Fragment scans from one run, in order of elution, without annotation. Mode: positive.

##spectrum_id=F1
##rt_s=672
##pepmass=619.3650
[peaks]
90.983;9
148.160;11
152.103;15
216.933;10
218.922;11
264.269;15
269.250;16
278.175;16
283.258;12
291.996;11
300.780;12
310.308;10
313.179;32
314.182;16
333.951;14
371.962;10
379.727;10
381.302;9
391.984;11
395.969;10
408.716;18
443.032;11
478.993;9
481.650;11
540.006;30
574.384;12
581.502;11
599.008;10
604.592;12
609.863;11
616.580;15
617.385;13
617.459;20
617.555;11
617.586;10
619.366;100
$$$$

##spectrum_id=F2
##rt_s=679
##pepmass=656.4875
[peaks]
131.037;13
150.065;11
158.103;12
169.049;12
179.067;10
192.134;9
207.064;10
225.074;9
262.103;10
264.124;17
265.276;13
267.205;12
304.113;9
313.277;10
320.113;13
320.948;12
325.210;9
337.210;12
351.201;10
370.254;11
392.279;10
417.304;10
432.229;9
433.345;9
434.257;11
478.314;10
479.332;9
544.363;47
544.437;13
545.373;9
545.428;9
546.379;33
547.374;11
550.374;9
620.844;10
656.484;100
$$$$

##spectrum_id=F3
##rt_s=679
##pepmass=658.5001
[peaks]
80.952;6
90.979;6
163.107;7
196.861;6
200.861;6
217.921;7
219.122;7
225.078;38
226.076;7
264.134;6
284.256;6
320.107;7
328.208;7
379.283;6
381.108;6
404.948;8
414.221;7
429.119;6
432.242;12
432.998;7
433.238;6
434.251;7
477.313;6
489.313;6
507.990;7
541.130;5
544.363;17
545.360;14
546.375;14
547.374;13
550.338;10
588.534;6
643.450;8
655.664;6
656.487;45
658.500;100
$$$$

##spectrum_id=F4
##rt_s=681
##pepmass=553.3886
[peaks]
120.986;10
123.123;15
133.088;16
157.086;15
158.967;9
176.074;15
188.094;11
206.890;9
231.108;10
258.831;12
263.195;10
280.272;10
282.301;12
283.278;9
297.343;8
298.345;19
308.853;10
311.286;9
313.181;64
314.192;11
315.177;9
316.173;9
328.211;12
331.120;8
390.306;13
492.995;12
493.402;9
508.976;11
512.403;11
518.514;9
530.341;12
533.518;14
550.626;100
550.945;9
551.634;47
553.385;28
$$$$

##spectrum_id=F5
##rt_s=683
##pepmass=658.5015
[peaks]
72.978;4
118.087;3
119.048;3
139.138;3
154.093;3
205.086;3
207.061;3
225.079;17
244.095;3
257.135;3
262.006;3
265.146;3
346.246;4
355.206;4
377.189;5
401.319;3
414.228;3
434.245;6
496.969;3
506.377;3
528.419;3
528.953;3
544.367;4
546.376;25
547.378;10
548.386;4
549.333;4
588.522;3
598.498;3
601.448;3
621.384;3
622.877;3
634.540;4
656.486;12
656.536;4
658.502;100
$$$$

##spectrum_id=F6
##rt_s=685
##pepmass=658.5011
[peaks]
110.063;3
121.069;3
123.081;3
189.047;3
225.077;3
249.187;3
250.242;3
254.141;3
265.130;3
289.163;2
294.177;3
295.874;2
322.126;5
323.138;3
368.989;3
404.259;3
432.239;3
433.225;2
434.249;11
471.190;2
489.326;2
491.265;2
545.368;2
546.375;25
547.378;12
548.373;2
549.393;3
587.292;2
590.549;2
655.508;3
655.653;2
656.310;2
656.477;3
656.566;2
656.712;3
658.500;100
$$$$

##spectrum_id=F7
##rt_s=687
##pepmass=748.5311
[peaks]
97.101;11
118.093;11
164.917;11
168.110;15
182.094;14
188.149;14
210.070;10
228.084;10
233.084;10
260.894;11
265.156;10
267.089;15
269.100;11
340.210;11
396.262;11
443.280;10
463.327;11
542.986;12
573.387;11
605.336;13
605.550;38
636.415;20
661.454;22
665.704;10
666.531;22
667.535;11
688.516;29
689.510;14
702.399;29
703.399;19
703.536;11
733.398;11
744.532;18
745.539;20
745.610;21
748.530;100
$$$$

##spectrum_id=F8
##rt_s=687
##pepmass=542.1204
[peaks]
75.966;33
106.085;33
121.100;39
148.065;39
151.095;51
209.014;33
209.120;42
256.205;49
256.260;36
282.048;64
283.041;32
283.260;35
284.296;73
300.288;41
301.311;50
302.054;38
302.310;32
303.061;33
304.984;48
311.297;40
341.928;39
360.328;37
411.135;33
447.298;32
455.296;50
472.347;36
476.178;32
483.293;34
490.380;32
533.421;30
539.457;33
539.591;32
540.307;45
540.532;36
540.607;37
542.125;100
$$$$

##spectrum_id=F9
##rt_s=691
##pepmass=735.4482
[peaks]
98.059;13
120.894;13
120.966;20
164.006;62
184.072;36
184.097;26
185.077;16
189.077;16
198.860;13
208.893;13
249.178;14
279.078;18
288.197;14
339.031;16
439.209;12
440.234;11
482.266;13
494.982;12
531.302;11
565.300;16
571.903;13
575.416;24
576.504;11
577.531;15
591.536;12
592.541;15
597.016;13
597.480;12
619.533;17
664.459;16
677.429;21
695.464;14
696.985;12
731.541;12
733.543;12
735.455;100
$$$$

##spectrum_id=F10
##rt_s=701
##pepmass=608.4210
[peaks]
85.105;9
87.047;7
107.087;9
150.948;5
157.193;7
199.152;5
203.133;5
227.182;5
242.286;4
267.272;6
275.197;5
283.192;4
283.262;4
299.074;5
308.295;6
308.987;5
309.298;7
310.312;4
311.312;6
319.299;5
325.320;4
388.663;4
417.253;6
442.264;5
480.985;5
510.193;4
515.397;5
561.452;7
567.009;5
572.471;7
599.478;4
605.372;6
605.405;11
606.395;4
606.561;4
608.418;100
$$$$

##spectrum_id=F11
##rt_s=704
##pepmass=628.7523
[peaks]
115.074;11
117.093;9
145.093;9
156.096;9
157.128;7
181.081;9
186.126;12
196.948;8
207.100;6
215.145;10
228.811;9
239.060;8
258.169;11
273.202;9
286.274;9
316.198;7
320.215;6
351.731;8
355.065;7
371.273;7
372.270;9
389.258;6
475.308;7
501.047;7
521.370;6
530.377;19
531.364;10
563.374;8
586.370;8
586.436;100
587.443;10
592.378;7
624.645;7
625.413;16
625.570;12
626.443;9
$$$$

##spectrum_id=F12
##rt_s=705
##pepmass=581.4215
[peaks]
52.948;15
87.045;15
124.111;11
136.088;9
184.891;10
186.995;14
246.147;9
263.196;21
280.262;9
283.275;11
291.226;22
296.325;9
299.304;9
312.175;21
313.182;70
314.189;33
316.124;9
316.378;10
324.294;9
330.813;9
331.186;11
340.202;15
341.212;100
342.218;10
343.216;22
344.333;10
397.264;12
400.771;10
447.004;9
474.306;12
476.326;11
491.354;11
523.401;10
541.292;9
579.354;10
581.421;28
$$$$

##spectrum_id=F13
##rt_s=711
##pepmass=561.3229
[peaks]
115.018;8
172.038;12
188.149;10
198.905;13
211.128;9
227.121;9
242.279;15
264.254;13
281.296;10
282.278;12
282.332;13
292.213;15
295.157;11
304.131;14
305.140;9
310.308;12
327.340;11
331.862;13
357.007;12
457.283;12
461.369;8
469.329;9
471.302;8
476.217;10
489.412;9
503.278;9
507.452;7
515.324;19
515.612;10
516.323;9
526.689;16
552.321;10
559.380;45
559.515;41
559.602;9
561.328;100
$$$$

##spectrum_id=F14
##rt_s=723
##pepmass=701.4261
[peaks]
89.059;11
156.954;9
184.075;100
191.105;12
191.141;11
259.176;7
279.936;14
282.065;11
317.199;9
325.197;13
357.270;10
358.116;8
366.337;13
375.244;9
421.045;10
433.333;12
446.315;8
447.500;8
497.268;7
500.949;9
524.747;11
542.893;13
546.377;14
580.631;10
590.332;9
601.513;7
625.425;12
631.405;9
646.383;13
651.461;9
687.613;8
698.051;12
698.466;9
699.543;7
699.612;7
701.430;25
$$$$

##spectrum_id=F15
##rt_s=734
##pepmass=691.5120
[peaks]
54.043;11
130.162;12
149.132;10
173.027;7
177.117;9
200.104;10
203.130;10
253.106;8
268.140;7
268.820;7
283.285;10
313.197;9
329.008;7
362.933;9
365.030;9
448.275;11
467.278;11
516.123;10
522.996;10
538.570;8
553.500;9
577.369;10
579.382;14
579.454;7
580.393;11
581.389;8
607.099;9
629.010;8
629.993;7
647.410;9
671.596;9
688.680;8
689.448;22
689.493;56
689.570;8
691.511;100
$$$$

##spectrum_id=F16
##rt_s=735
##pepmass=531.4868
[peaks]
129.035;9
173.017;7
179.035;13
184.888;8
194.082;12
206.890;13
208.098;16
222.980;17
262.860;13
283.268;7
300.995;19
318.791;8
321.212;13
335.876;9
336.798;16
342.120;7
363.804;11
394.828;9
406.794;10
413.133;13
413.206;7
443.121;12
450.998;9
464.471;9
471.799;13
472.486;7
485.310;12
487.326;16
516.136;8
528.548;7
529.334;10
529.398;10
529.462;8
529.508;13
529.558;13
531.487;100
$$$$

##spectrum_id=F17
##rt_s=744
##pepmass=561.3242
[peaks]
110.106;17
163.028;12
183.071;17
184.883;16
198.207;15
205.986;15
206.892;15
226.956;25
274.267;11
282.284;40
285.097;12
295.279;15
303.039;13
309.324;15
310.307;11
310.346;16
451.756;13
457.269;17
459.142;19
462.475;18
472.943;13
497.102;13
501.268;15
515.308;34
515.381;17
516.329;13
518.332;16
520.361;17
527.418;18
542.142;17
546.575;11
557.556;12
559.382;51
559.514;77
559.583;19
561.325;100
$$$$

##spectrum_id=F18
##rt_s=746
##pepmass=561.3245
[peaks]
184.065;11
191.149;14
192.917;8
214.122;10
215.083;10
222.952;7
226.956;9
234.082;18
241.123;9
242.852;11
267.274;12
268.269;15
281.301;9
310.319;15
318.215;14
323.085;11
327.203;9
385.146;9
395.222;10
424.191;10
426.700;10
457.285;16
458.270;11
470.327;9
481.245;10
485.532;10
515.314;9
516.320;9
536.353;9
546.501;12
558.571;23
559.382;64
559.520;25
559.567;9
559.605;12
561.328;100
$$$$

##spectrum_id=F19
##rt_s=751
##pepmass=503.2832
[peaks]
200.068;13
206.973;9
221.868;7
232.946;11
233.912;9
235.014;12
247.130;9
258.243;10
266.174;8
266.982;8
279.089;8
341.187;12
353.101;10
376.165;6
399.236;16
411.285;9
445.242;10
453.886;12
457.278;32
457.361;12
458.281;16
486.278;10
500.335;9
500.482;9
501.288;11
501.332;10
501.381;8
503.282;100
$$$$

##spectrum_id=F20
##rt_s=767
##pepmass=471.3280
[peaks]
89.055;9
135.113;11
174.053;6
195.093;9
205.900;6
243.142;10
287.175;14
294.790;6
317.282;8
339.091;12
379.800;10
427.295;6
465.029;7
469.313;7
471.327;100
$$$$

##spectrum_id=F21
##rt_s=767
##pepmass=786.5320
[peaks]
81.068;11
122.101;9
123.087;9
124.087;100
125.084;33
125.101;16
180.148;14
184.072;45
185.076;14
186.076;7
201.167;9
203.126;8
221.133;12
233.170;8
264.264;12
291.197;9
339.110;8
341.306;11
369.389;8
505.347;7
537.378;16
551.331;14
553.324;8
577.357;7
602.403;11
604.624;8
607.409;16
608.458;8
640.988;9
663.458;8
664.464;8
724.480;10
782.583;7
783.679;10
784.558;8
784.758;11
$$$$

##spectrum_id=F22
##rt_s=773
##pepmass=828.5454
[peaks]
53.071;6
124.089;9
125.069;9
135.112;8
163.104;5
163.130;8
164.078;5
164.152;10
165.052;10
165.116;23
166.099;100
167.100;19
169.109;5
255.061;9
264.265;16
265.273;5
282.282;12
444.331;7
495.259;6
551.328;5
591.486;6
607.422;5
613.675;5
618.619;6
624.625;5
628.591;5
630.622;7
633.633;7
648.644;11
685.665;6
702.391;5
706.454;6
770.505;7
773.024;6
826.586;5
828.539;9
$$$$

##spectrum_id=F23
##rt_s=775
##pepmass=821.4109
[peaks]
87.047;14
118.098;12
156.143;6
158.119;12
158.154;10
158.192;11
158.963;7
162.078;8
162.103;12
163.097;12
165.855;7
166.124;8
416.145;11
476.309;12
495.501;16
537.405;9
607.486;9
630.632;8
676.060;7
683.593;9
685.437;89
685.560;9
685.619;11
686.441;100
686.598;9
686.780;6
687.440;23
687.515;10
688.444;11
689.111;11
689.460;12
699.455;11
726.455;7
728.476;7
783.344;8
819.582;8
$$$$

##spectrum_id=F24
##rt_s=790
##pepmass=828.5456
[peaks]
107.966;11
146.978;11
158.987;10
162.100;12
163.094;18
164.011;10
164.085;14
164.110;12
165.114;54
166.098;100
167.101;22
184.076;47
185.072;16
208.895;12
216.921;15
243.927;11
248.249;10
261.170;10
264.270;27
265.169;11
266.884;10
286.997;11
305.980;14
625.856;10
630.619;23
645.477;10
648.624;14
650.633;13
685.430;11
761.480;12
767.572;11
769.474;14
772.479;10
796.582;10
826.549;10
828.543;11
$$$$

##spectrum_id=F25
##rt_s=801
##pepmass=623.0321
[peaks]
125.994;23
140.144;33
177.019;23
183.957;21
190.904;21
197.073;28
253.926;20
284.893;20
292.934;23
309.954;22
310.942;24
319.255;26
332.940;24
333.933;21
338.233;28
353.979;24
392.787;27
393.973;38
394.965;21
395.001;30
418.979;28
475.991;30
477.987;28
478.706;31
478.980;28
479.990;25
516.180;26
538.192;25
539.577;29
540.005;53
557.008;21
558.025;26
559.020;29
564.058;22
602.019;30
623.034;100
$$$$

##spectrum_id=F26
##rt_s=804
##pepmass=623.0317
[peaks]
112.111;16
126.995;14
182.966;15
185.010;14
245.936;15
248.925;13
267.934;29
272.876;17
289.935;16
290.991;14
331.956;17
333.954;25
351.950;20
359.708;15
360.817;16
367.734;13
371.966;14
393.973;27
395.964;31
413.979;22
415.974;23
433.229;14
452.881;16
455.986;37
456.029;13
463.922;14
468.672;20
476.103;19
477.993;40
507.563;15
540.002;79
541.003;14
542.748;18
558.018;17
558.100;16
623.030;100
$$$$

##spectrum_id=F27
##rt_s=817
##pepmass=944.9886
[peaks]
195.924;46
198.966;42
227.942;38
253.049;44
266.903;45
276.930;42
289.958;40
290.838;62
291.928;41
304.893;34
344.878;36
351.339;41
441.118;32
445.869;55
468.759;38
604.719;36
608.621;38
682.564;42
739.124;67
739.951;100
747.927;57
754.836;40
763.934;58
769.571;34
770.856;34
773.723;42
780.445;60
807.577;94
835.511;52
849.602;33
852.513;42
878.678;58
897.653;37
913.018;37
938.584;36
944.980;45
$$$$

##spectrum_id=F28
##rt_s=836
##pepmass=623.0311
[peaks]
125.991;9
149.965;9
167.940;9
186.962;11
204.975;10
206.975;10
212.918;13
245.972;10
248.980;9
269.928;9
274.928;10
288.011;9
288.931;15
291.992;10
309.958;16
317.956;12
351.961;15
375.290;10
393.965;12
414.888;12
424.937;9
427.173;10
444.774;10
446.894;15
455.990;21
458.934;12
475.991;27
477.989;36
479.007;10
529.406;10
540.005;78
540.070;9
546.622;11
558.018;22
588.705;11
623.031;100
$$$$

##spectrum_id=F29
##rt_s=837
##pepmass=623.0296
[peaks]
185.946;8
203.002;10
223.951;11
232.918;9
248.978;8
267.939;10
274.929;12
287.946;12
287.998;14
289.944;10
290.928;12
294.941;8
332.006;9
332.929;10
393.968;35
405.791;10
411.973;10
415.968;21
416.971;9
442.781;10
447.777;9
455.987;14
474.275;8
475.900;8
475.995;20
477.986;40
487.764;8
493.998;9
514.380;12
540.007;63
541.002;10
542.013;8
558.018;30
560.037;9
597.817;9
623.032;100
$$$$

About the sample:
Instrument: maXis
Run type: blank
Dataset: CF Strains ASM Media
